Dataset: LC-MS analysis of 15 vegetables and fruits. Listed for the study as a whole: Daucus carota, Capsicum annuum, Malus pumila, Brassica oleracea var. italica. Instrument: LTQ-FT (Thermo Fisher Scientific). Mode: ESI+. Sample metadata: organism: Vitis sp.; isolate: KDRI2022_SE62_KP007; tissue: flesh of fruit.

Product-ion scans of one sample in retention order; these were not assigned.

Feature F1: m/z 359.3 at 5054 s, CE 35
[341.2,1.00]
[251.1,0.18]
[265.3,0.06]
[247.2,0.06]
[211.0,0.05]
[299.2,0.04]

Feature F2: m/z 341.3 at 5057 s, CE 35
[323.2,1.00]
[247.3,0.08]
[135.0,0.06]
[121.0,0.05]
[217.1,0.04]
[305.3,0.04]
[299.2,0.03]

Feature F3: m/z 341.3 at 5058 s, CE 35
[325.2,1.00]
[307.4,0.04]
[247.2,0.03]

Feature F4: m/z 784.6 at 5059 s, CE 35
[637.4,1.00]
[700.2,0.57]
[622.4,0.49]
[750.7,0.47]
[491.1,0.41]
[594.4,0.39]
[418.3,0.39]
[748.1,0.38]
[720.1,0.35]
[520.3,0.34]
[765.8,0.29]
[319.2,0.27]
[766.5,0.27]
[471.7,0.24]
[540.3,0.22]
[743.1,0.21]
[255.2,0.21]
[295.4,0.21]

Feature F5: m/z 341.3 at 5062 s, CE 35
[325.2,1.00]
[307.3,0.08]

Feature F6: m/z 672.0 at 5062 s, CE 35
[653.4,1.00]
[353.3,0.35]
[625.7,0.29]
[654.2,0.25]
[599.6,0.23]
[636.3,0.19]
[419.4,0.15]
[307.1,0.14]
[339.2,0.14]
[367.1,0.14]
[540.9,0.13]
[657.2,0.13]
[313.2,0.12]
[469.4,0.11]
[597.3,0.11]
[638.0,0.11]
[337.4,0.11]
[379.4,0.11]

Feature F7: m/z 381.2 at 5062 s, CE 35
[363.2,1.00]
[321.3,0.06]
[362.6,0.05]
[308.3,0.04]
[307.3,0.04]
[340.0,0.03]
[364.3,0.03]

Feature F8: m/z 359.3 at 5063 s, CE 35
[341.3,1.00]
[251.3,0.19]
[265.2,0.17]
[323.3,0.09]
[135.1,0.06]

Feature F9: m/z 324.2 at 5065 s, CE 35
[268.2,1.00]
[212.1,0.03]

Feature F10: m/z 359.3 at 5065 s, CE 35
[341.2,1.00]
[251.3,0.19]
[340.5,0.08]
[265.2,0.06]
[151.0,0.05]
[233.1,0.05]
[247.1,0.05]
[323.3,0.04]
[285.0,0.04]
[225.1,0.04]
[342.0,0.04]
[287.3,0.04]
[271.2,0.03]
[211.2,0.03]
[268.9,0.03]
[350.2,0.03]

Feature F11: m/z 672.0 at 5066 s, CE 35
[653.4,1.00]
[649.4,0.51]
[654.6,0.48]
[598.5,0.46]
[625.4,0.42]
[425.3,0.26]
[626.6,0.26]
[597.2,0.23]
[453.4,0.22]
[629.4,0.20]
[417.4,0.19]
[366.9,0.19]
[637.2,0.16]
[662.3,0.16]
[638.6,0.16]
[609.4,0.15]
[479.4,0.15]
[569.9,0.14]

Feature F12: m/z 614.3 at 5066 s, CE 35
[596.1,1.00]
[597.2,0.29]
[567.8,0.27]
[539.0,0.24]
[444.8,0.15]
[441.2,0.14]
[298.2,0.12]
[422.6,0.11]
[369.2,0.11]
[560.8,0.10]
[431.3,0.09]
[216.1,0.09]
[501.4,0.09]
[483.4,0.09]
[381.4,0.08]
[280.1,0.08]
[314.3,0.08]
[335.2,0.07]

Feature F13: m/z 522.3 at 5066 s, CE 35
[337.3,1.00]
[504.3,0.15]
[503.6,0.05]

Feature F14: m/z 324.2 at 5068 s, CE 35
[268.1,1.00]
[212.1,0.03]

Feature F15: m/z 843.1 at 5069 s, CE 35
[563.3,1.00]
[825.4,0.68]
[726.5,0.41]
[501.3,0.39]
[824.1,0.37]
[657.6,0.35]
[319.1,0.32]
[761.0,0.32]
[799.5,0.31]
[789.4,0.30]
[783.6,0.29]
[420.5,0.28]
[797.6,0.27]
[754.6,0.26]
[577.3,0.25]
[713.7,0.24]
[759.2,0.23]
[359.0,0.23]

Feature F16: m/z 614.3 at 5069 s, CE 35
[596.4,1.00]
[597.3,0.80]
[595.2,0.36]
[581.4,0.33]
[591.4,0.31]
[467.2,0.31]
[567.8,0.27]
[479.4,0.24]
[575.7,0.21]
[583.4,0.20]
[267.6,0.20]
[427.2,0.19]
[305.6,0.18]
[521.8,0.18]
[365.2,0.17]
[354.9,0.17]
[341.4,0.16]
[572.4,0.16]

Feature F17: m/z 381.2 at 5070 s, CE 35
[363.3,1.00]
[321.3,0.06]
[293.2,0.06]
[277.5,0.04]
[364.4,0.04]
[323.3,0.04]
[305.2,0.03]
[263.2,0.03]

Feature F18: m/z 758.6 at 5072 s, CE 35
[740.4,1.00]
[626.6,0.46]
[749.9,0.35]
[496.5,0.35]
[670.3,0.28]
[465.4,0.25]
[712.2,0.22]
[728.2,0.20]
[312.3,0.20]
[666.8,0.18]
[722.7,0.17]
[726.7,0.17]
[417.3,0.17]
[637.4,0.15]
[473.2,0.15]
[221.3,0.15]
[410.3,0.14]
[706.5,0.14]

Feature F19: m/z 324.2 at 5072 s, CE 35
[268.1,1.00]

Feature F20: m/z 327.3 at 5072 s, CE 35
[310.2,1.00]
[282.3,0.08]
[292.2,0.06]
[250.2,0.05]
[249.4,0.04]
[213.5,0.04]
[311.0,0.04]
[228.1,0.03]

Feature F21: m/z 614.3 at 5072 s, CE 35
[595.5,1.00]
[596.6,0.56]
[597.5,0.43]
[555.2,0.31]
[590.5,0.31]
[422.5,0.30]
[553.3,0.29]
[572.3,0.28]
[452.0,0.26]
[395.4,0.24]
[353.3,0.23]
[465.3,0.23]
[264.9,0.23]
[578.9,0.22]
[239.2,0.20]
[189.2,0.17]
[573.3,0.17]
[561.8,0.16]

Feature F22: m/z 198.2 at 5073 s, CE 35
[82.9,1.00]
[97.0,0.72]
[107.0,0.54]
[68.9,0.46]
[110.9,0.43]
[120.9,0.41]
[92.9,0.39]
[80.9,0.37]
[94.9,0.37]
[114.0,0.31]
[100.0,0.29]
[180.0,0.21]
[135.0,0.20]
[78.9,0.19]
[128.1,0.18]
[71.9,0.17]
[66.9,0.15]
[125.0,0.15]

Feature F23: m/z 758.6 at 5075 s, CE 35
[525.6,1.00]
[715.7,0.97]
[477.2,0.92]
[712.4,0.48]
[330.4,0.42]
[528.4,0.38]
[395.3,0.37]
[610.5,0.36]
[381.0,0.35]
[376.2,0.34]
[731.6,0.34]
[687.6,0.32]
[671.3,0.32]
[447.3,0.30]
[722.0,0.29]
[508.4,0.23]
[248.8,0.21]
[674.5,0.19]

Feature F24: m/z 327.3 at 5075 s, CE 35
[310.2,1.00]
[282.2,0.10]
[250.2,0.07]
[292.2,0.06]
[309.2,0.05]

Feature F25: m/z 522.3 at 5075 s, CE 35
[337.3,1.00]
[504.3,0.18]
[503.5,0.09]
[462.6,0.05]
[430.6,0.04]

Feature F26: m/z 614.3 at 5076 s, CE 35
[595.5,1.00]
[596.2,0.58]
[525.0,0.49]
[513.9,0.46]
[425.4,0.45]
[568.0,0.42]
[580.9,0.42]
[415.3,0.28]
[297.0,0.28]
[470.2,0.27]
[405.1,0.23]
[381.3,0.22]
[588.6,0.21]
[597.2,0.21]
[523.5,0.21]
[355.3,0.20]
[426.5,0.20]
[200.1,0.20]

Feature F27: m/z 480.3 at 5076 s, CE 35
[339.3,1.00]
[462.3,0.09]
[463.5,0.07]
[458.0,0.05]
[461.2,0.04]
[422.5,0.04]
[391.9,0.04]

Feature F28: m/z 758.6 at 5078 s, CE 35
[740.1,1.00]
[338.3,0.21]
[567.8,0.19]
[726.1,0.15]
[642.3,0.15]
[703.6,0.14]
[643.3,0.13]
[586.8,0.13]
[737.9,0.10]
[722.6,0.10]
[675.5,0.09]
[712.2,0.09]
[573.7,0.09]
[512.3,0.08]
[565.2,0.07]
[705.3,0.06]
[281.2,0.05]
[266.3,0.05]

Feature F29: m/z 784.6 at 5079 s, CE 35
[766.2,1.00]
[752.5,0.70]
[760.3,0.70]
[747.9,0.51]
[647.7,0.43]
[476.6,0.41]
[603.0,0.33]
[535.5,0.32]
[380.1,0.30]
[608.5,0.27]
[482.2,0.26]
[263.4,0.25]
[456.1,0.25]
[724.2,0.24]
[749.6,0.24]
[453.3,0.23]
[599.6,0.23]
[645.6,0.20]

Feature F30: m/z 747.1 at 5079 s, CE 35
[729.1,1.00]
[617.2,0.68]
[656.6,0.56]
[531.4,0.45]
[411.2,0.32]
[409.4,0.30]
[494.0,0.30]
[221.1,0.28]
[351.2,0.28]
[687.9,0.27]
[473.6,0.27]
[545.5,0.26]
[633.4,0.25]
[641.5,0.24]
[653.3,0.23]
[616.2,0.23]
[659.5,0.21]
[672.2,0.21]
